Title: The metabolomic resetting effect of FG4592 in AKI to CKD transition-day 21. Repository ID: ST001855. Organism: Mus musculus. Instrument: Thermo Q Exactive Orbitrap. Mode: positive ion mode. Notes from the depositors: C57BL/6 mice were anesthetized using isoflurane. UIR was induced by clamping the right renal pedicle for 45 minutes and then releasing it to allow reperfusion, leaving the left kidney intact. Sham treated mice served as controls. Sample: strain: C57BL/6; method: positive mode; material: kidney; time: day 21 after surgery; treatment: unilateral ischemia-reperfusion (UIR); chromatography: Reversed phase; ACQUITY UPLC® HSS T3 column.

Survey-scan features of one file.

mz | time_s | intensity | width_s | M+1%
174.1 | 235 | 2.4e5 | 33 | -
145.0 | 236 | 2.7e6 | 19 | -
113.0 | 236 | 2.1e6 | 31 | -
128.1 | 236 | 1.5e6 | 23 | -
160.0 | 236 | 8.7e5 | 7 | 21
183.0 | 236 | 8.7e5 | 6 | -
128.1 | 236 | 3.0e5 | 4 | -
229.2 | 236 | 2.3e5 | 7 | -
199.2 | 237 | 9.1e5 | 12 | 15
144.1 | 237 | 8.7e5 | 13 | -
140.0 | 237 | 3.4e5 | 13 | -
115.1 | 237 | 2.5e5 | 12 | -
135.1 | 237 | 2.5e5 | 19 | -
112.0 | 237 | 2.4e5 | 53 | -
125.1 | 237 | 2.2e5 | 12 | -
174.1 | 237 | 2.1e5 | 19 | -
145.1 | 239 | 2.3e6 | 6 | -
144.1 | 239 | 9.3e5 | 16 | -
86.1 | 239 | 7.5e5 | 47 | -
206.1 | 239 | 3.9e5 | 22 | 24
140.1 | 239 | 3.9e5 | 18 | -
231.2 | 239 | 2.6e5 | 9 | -
176.0 | 240 | 9.6e5 | 6 | -
160.1 | 240 | 7.0e5 | 22 | -
187.1 | 240 | 3.1e5 | 15 | -
217.1 | 240 | 2.5e5 | 21 | -
179.1 | 240 | 2.1e5 | 13 | -
152.1 | 242 | 3.0e5 | 12 | -
140.0 | 242 | 2.8e5 | 9 | -
128.1 | 243 | 1.3e6 | 12 | -
102.1 | 243 | 1.3e6 | 50 | 15
264.1 | 243 | 9.9e5 | 24 | 13
138.1 | 243 | 5.6e5 | 7 | -
137.1 | 243 | 4.2e5 | 24 | -
410.3 | 245 | 2.3e6 | 9 | 22
133.1 | 245 | 7.4e5 | 10 | -
111.1 | 245 | 7.3e5 | 6 | -
129.1 | 245 | 5.6e5 | 16 | -
90.1 | 245 | 5.3e5 | 6 | -
218.1 | 245 | 5.0e5 | 18 | -
